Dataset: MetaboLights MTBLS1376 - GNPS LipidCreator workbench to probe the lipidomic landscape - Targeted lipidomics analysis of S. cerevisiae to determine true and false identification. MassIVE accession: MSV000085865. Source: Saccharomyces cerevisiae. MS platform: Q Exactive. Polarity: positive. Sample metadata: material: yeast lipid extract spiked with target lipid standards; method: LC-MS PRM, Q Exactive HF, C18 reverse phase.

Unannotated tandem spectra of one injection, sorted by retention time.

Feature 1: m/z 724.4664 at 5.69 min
BEGIN PEAKS
484.715 5
464.382 6
413.305 4
321.991 5
276.347 4
251.766 4
211.943 100
211.930 29
196.783 5
94.053 5
62.924 5
END PEAKS

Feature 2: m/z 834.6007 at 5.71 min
BEGIN PEAKS
654.696 8
557.534 7
540.772 14
500.470 6
429.493 6
373.205 5
348.125 6
211.944 100
211.931 70
148.114 6
139.077 6
121.078 6
END PEAKS

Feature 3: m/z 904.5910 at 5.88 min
BEGIN PEAKS
742.846 5
734.989 5
647.365 4
512.780 75
414.803 31
343.884 4
316.301 4
211.942 100
211.930 31
184.074 7
182.850 4
63.062 4
END PEAKS

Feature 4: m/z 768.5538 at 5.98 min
BEGIN PEAKS
705.114 5
474.825 29
445.421 5
412.793 5
394.861 7
376.849 47
361.985 4
354.090 5
274.963 5
257.197 4
249.966 4
211.945 35
211.933 100
211.901 6
211.893 5
184.073 6
170.801 4
95.928 5
58.044 4
END PEAKS

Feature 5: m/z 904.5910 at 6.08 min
BEGIN PEAKS
856.648 7
736.714 6
716.978 7
712.579 29
530.498 7
512.781 100
474.021 6
450.403 6
414.803 34
361.144 6
336.249 6
314.187 6
184.074 10
166.092 6
123.868 7
118.024 6
108.986 5
END PEAKS

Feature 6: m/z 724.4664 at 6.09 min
BEGIN PEAKS
609.249 4
548.760 5
532.074 5
211.939 100
211.926 22
169.857 4
77.902 4
62.967 5
59.050 6
END PEAKS

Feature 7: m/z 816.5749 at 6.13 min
BEGIN PEAKS
715.191 5
499.376 5
332.136 5
211.940 100
211.927 34
184.936 5
184.073 6
172.011 5
59.974 5
57.962 4
END PEAKS

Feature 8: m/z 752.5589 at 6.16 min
BEGIN PEAKS
712.430 11
575.624 3
556.742 5
458.766 11
360.883 72
262.907 100
184.073 4
END PEAKS

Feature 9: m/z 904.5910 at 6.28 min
BEGIN PEAKS
777.060 4
512.780 47
458.938 4
414.802 21
317.369 3
211.958 4
211.935 100
184.074 7
177.163 4
167.914 4
163.004 4
138.159 3
122.152 3
75.911 3
END PEAKS

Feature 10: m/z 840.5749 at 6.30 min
BEGIN PEAKS
644.767 5
546.788 23
519.060 3
410.728 3
326.075 4
245.301 3
232.993 3
211.938 100
211.926 13
115.088 3
112.133 3
111.978 4
102.103 3
83.936 4
73.021 3
63.037 3
END PEAKS

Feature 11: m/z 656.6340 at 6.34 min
BEGIN PEAKS
639.426 7
543.402 7
530.435 7
222.012 6
211.942 100
211.929 62
120.833 5
116.912 6
115.140 6
84.029 5
58.072 5
END PEAKS

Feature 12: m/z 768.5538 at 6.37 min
BEGIN PEAKS
541.175 3
474.826 27
376.848 29
299.111 4
293.219 4
274.076 4
211.934 100
171.211 4
157.968 4
125.110 4
73.975 4
END PEAKS

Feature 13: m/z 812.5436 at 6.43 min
BEGIN PEAKS
673.050 7
615.793 5
518.790 49
409.311 5
211.939 100
211.926 45
184.074 20
63.075 5
END PEAKS

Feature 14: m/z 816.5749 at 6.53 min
BEGIN PEAKS
782.357 5
283.135 4
211.938 100
211.926 15
95.108 3
63.916 4
END PEAKS

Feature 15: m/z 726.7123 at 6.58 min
BEGIN PEAKS
671.939 5
627.412 5
499.304 6
466.396 5
394.053 6
375.087 5
211.939 100
211.926 39
194.078 4
107.092 5
97.097 4
62.974 6
62.969 6
62.930 5
58.035 5
54.037 4
END PEAKS

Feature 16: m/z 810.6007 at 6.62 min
BEGIN PEAKS
668.629 6
639.444 6
364.389 5
328.198 5
321.069 6
300.985 5
257.092 5
215.904 5
211.939 100
211.926 49
184.074 21
98.964 5
75.875 6
END PEAKS

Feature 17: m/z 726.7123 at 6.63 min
BEGIN PEAKS
713.122 10
688.161 5
481.306 5
466.397 100
465.393 10
429.778 5
273.278 5
248.211 5
168.206 5
116.082 5
64.957 4
58.956 5
END PEAKS

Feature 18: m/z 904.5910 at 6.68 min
BEGIN PEAKS
654.872 5
512.781 37
477.168 5
414.803 9
211.931 100
184.073 6
140.171 4
115.070 4
114.917 4
86.978 4
85.968 4
69.063 4
END PEAKS

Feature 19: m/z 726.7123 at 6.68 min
BEGIN PEAKS
712.896 10
466.398 100
465.393 21
416.150 4
238.982 3
171.920 4
144.056 3
125.830 4
109.895 3
107.108 4
END PEAKS

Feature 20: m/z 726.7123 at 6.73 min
BEGIN PEAKS
713.193 14
466.397 100
465.394 20
451.791 5
432.414 4
324.815 5
301.755 5
220.859 5
178.926 4
124.953 5
113.908 4
64.914 4
64.897 5
END PEAKS

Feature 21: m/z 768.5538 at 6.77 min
BEGIN PEAKS
761.377 4
474.825 18
410.711 3
395.195 3
394.859 5
383.326 3
376.849 28
211.934 100
197.882 3
148.830 3
123.097 3
119.149 4
63.024 5
62.996 4
62.982 3
END PEAKS

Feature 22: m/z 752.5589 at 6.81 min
BEGIN PEAKS
556.742 6
458.767 11
360.883 60
262.907 100
211.941 34
211.928 49
END PEAKS

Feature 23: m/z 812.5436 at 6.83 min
BEGIN PEAKS
557.714 5
547.647 4
518.787 31
370.939 4
350.215 3
326.187 4
303.864 4
211.935 100
198.094 4
184.074 23
170.058 8
155.155 4
85.086 4
63.033 4
62.997 3
62.970 3
END PEAKS

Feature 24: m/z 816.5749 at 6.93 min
BEGIN PEAKS
779.466 5
613.476 6
542.648 5
322.923 5
317.342 5
290.846 6
284.152 5
242.194 5
211.941 41
211.928 100
191.193 5
71.101 5
END PEAKS

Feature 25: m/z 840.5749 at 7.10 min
BEGIN PEAKS
644.763 9
626.760 5
572.493 5
558.764 5
546.788 40
528.777 7
501.979 5
415.879 5
404.998 5
243.921 6
211.942 29
211.929 100
184.074 5
157.012 5
115.034 4
114.973 5
63.013 4
62.995 5
62.040 4
END PEAKS

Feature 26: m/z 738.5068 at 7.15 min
BEGIN PEAKS
659.013 5
541.771 5
503.430 5
454.106 4
249.185 4
247.906 4
212.876 4
211.941 21
211.928 100
160.827 4
148.951 4
62.974 4
62.952 4
62.950 4
END PEAKS

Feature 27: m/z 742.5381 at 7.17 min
BEGIN PEAKS
712.473 15
567.914 6
546.787 73
528.777 48
465.394 100
395.321 6
375.190 7
348.725 5
332.898 6
237.919 6
202.779 6
118.039 6
101.024 5
END PEAKS

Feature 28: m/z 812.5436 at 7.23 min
BEGIN PEAKS
518.791 45
453.462 4
407.867 4
315.288 4
211.941 15
211.929 100
184.073 34
112.976 4
END PEAKS

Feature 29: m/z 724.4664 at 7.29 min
BEGIN PEAKS
402.479 3
341.124 4
264.269 13
222.089 5
211.939 46
211.927 45
205.823 3
186.831 3
184.073 100
172.078 3
159.074 3
132.145 3
94.950 4
75.971 3
59.074 7
END PEAKS

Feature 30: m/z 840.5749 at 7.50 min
BEGIN PEAKS
644.763 4
546.788 50
528.777 4
325.973 4
211.933 100
211.921 14
184.073 23
184.065 4
128.155 3
119.010 3
111.039 4
96.034 3
74.895 4
70.037 4
62.924 4
61.931 4
END PEAKS

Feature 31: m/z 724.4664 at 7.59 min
BEGIN PEAKS
712.966 5
626.496 5
464.444 5
446.435 5
396.177 4
341.124 3
264.269 14
222.090 8
184.073 100
59.074 10
END PEAKS

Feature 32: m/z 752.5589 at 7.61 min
BEGIN PEAKS
657.345 3
652.518 3
613.322 4
556.744 12
547.364 4
458.766 17
360.883 71
262.907 100
250.021 4
211.939 24
211.926 70
184.074 5
152.891 3
132.977 3
88.911 3
END PEAKS

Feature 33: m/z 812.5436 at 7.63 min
BEGIN PEAKS
806.363 4
618.418 4
518.789 38
347.219 3
211.933 100
200.850 3
189.227 3
184.073 32
151.910 3
70.975 3
62.923 3
END PEAKS

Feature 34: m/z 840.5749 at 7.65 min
BEGIN PEAKS
712.829 22
683.841 6
644.764 23
626.755 8
606.136 5
564.771 6
546.789 100
528.779 13
340.791 6
227.216 6
184.074 20
124.019 6
94.954 6
64.988 5
64.971 5
64.944 5
59.955 5
END PEAKS

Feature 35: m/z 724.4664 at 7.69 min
BEGIN PEAKS
626.498 87
464.446 68
446.435 36
434.435 6
384.282 3
282.278 6
264.269 100
211.937 41
211.924 41
184.074 46
END PEAKS

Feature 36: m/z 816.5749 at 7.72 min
BEGIN PEAKS
757.739 7
700.952 6
527.085 6
400.367 6
370.304 6
299.860 6
283.019 13
213.935 6
211.945 9
211.938 59
211.925 100
208.912 6
184.073 6
179.858 5
163.058 6
END PEAKS

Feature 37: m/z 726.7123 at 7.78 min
BEGIN PEAKS
628.505 42
626.496 21
428.658 6
370.184 5
358.398 5
242.753 4
211.937 100
211.924 36
117.042 5
68.018 4
67.000 4
57.988 5
END PEAKS

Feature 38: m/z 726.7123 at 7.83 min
BEGIN PEAKS
646.513 6
628.505 100
626.499 44
466.454 14
465.449 6
464.447 15
END PEAKS

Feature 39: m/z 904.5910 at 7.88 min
BEGIN PEAKS
869.290 5
757.827 5
589.633 4
341.304 9
211.944 14
211.935 27
211.926 28
211.917 23
211.906 15
211.893 100
211.868 5
184.073 24
END PEAKS

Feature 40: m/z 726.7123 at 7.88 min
BEGIN PEAKS
646.515 6
628.505 100
627.502 4
626.499 49
484.463 5
482.456 4
466.453 15
465.449 6
464.446 15
446.435 3
END PEAKS

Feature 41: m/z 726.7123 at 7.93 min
BEGIN PEAKS
646.515 7
628.505 100
627.502 3
626.498 49
484.463 5
482.458 4
466.453 16
465.449 7
464.446 14
END PEAKS

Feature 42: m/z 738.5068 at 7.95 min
BEGIN PEAKS
707.795 5
401.696 4
398.158 4
301.839 5
211.944 11
211.935 23
211.927 28
211.917 22
211.907 16
211.894 100
211.880 16
184.073 21
136.858 4
END PEAKS

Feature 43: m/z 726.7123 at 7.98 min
BEGIN PEAKS
646.516 6
628.505 100
627.501 4
626.499 51
484.463 5
483.462 3
482.457 4
466.452 17
465.450 7
464.446 15
END PEAKS

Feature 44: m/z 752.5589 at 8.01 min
BEGIN PEAKS
556.744 7
432.719 5
360.884 61
349.131 4
300.801 5
285.023 8
284.022 6
283.019 8
262.907 100
226.910 5
211.947 10
211.937 49
211.927 58
211.914 26
211.897 67
211.879 23
201.024 4
172.986 5
123.831 5
73.936 4
END PEAKS

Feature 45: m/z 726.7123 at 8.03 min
BEGIN PEAKS
713.184 13
628.505 100
626.499 43
482.455 6
466.452 18
464.446 15
207.089 3
154.034 3
143.984 3
102.135 4
83.979 3
53.987 3
END PEAKS

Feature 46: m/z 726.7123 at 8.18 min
BEGIN PEAKS
628.503 13
626.498 9
451.211 7
249.863 7
211.934 100
211.923 91
211.901 49
211.880 33
203.218 6
178.125 6
154.898 6
109.124 6
85.928 6
79.947 7
END PEAKS

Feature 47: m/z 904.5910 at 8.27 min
BEGIN PEAKS
899.630 7
512.780 46
453.429 8
211.937 100
211.924 84
172.159 7
168.823 6
166.933 6
84.869 7
63.048 6
62.901 6
END PEAKS

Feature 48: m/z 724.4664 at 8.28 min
BEGIN PEAKS
712.930 26
626.499 100
464.445 75
446.435 31
394.903 6
264.269 84
204.111 6
184.073 31
77.958 5
77.040 5
END PEAKS

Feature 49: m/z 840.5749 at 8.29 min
BEGIN PEAKS
829.213 5
806.038 6
644.763 19
626.755 6
546.788 89
528.777 20
510.955 5
478.438 6
393.807 5
392.302 5
377.168 5
342.969 5
300.042 6
234.265 5
211.933 100
211.921 49
184.073 63
END PEAKS

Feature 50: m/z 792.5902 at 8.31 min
BEGIN PEAKS
626.041 4
607.494 5
588.928 3
462.068 4
348.131 4
211.940 14
211.928 100
184.073 21
108.942 4
63.042 3
END PEAKS

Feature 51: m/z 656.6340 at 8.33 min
BEGIN PEAKS
606.555 5
516.465 5
515.715 5
467.411 8
362.887 5
360.883 8
344.049 4
265.100 4
211.937 29
211.924 100
186.886 4
148.917 4
121.856 5
95.872 4
70.904 4
END PEAKS
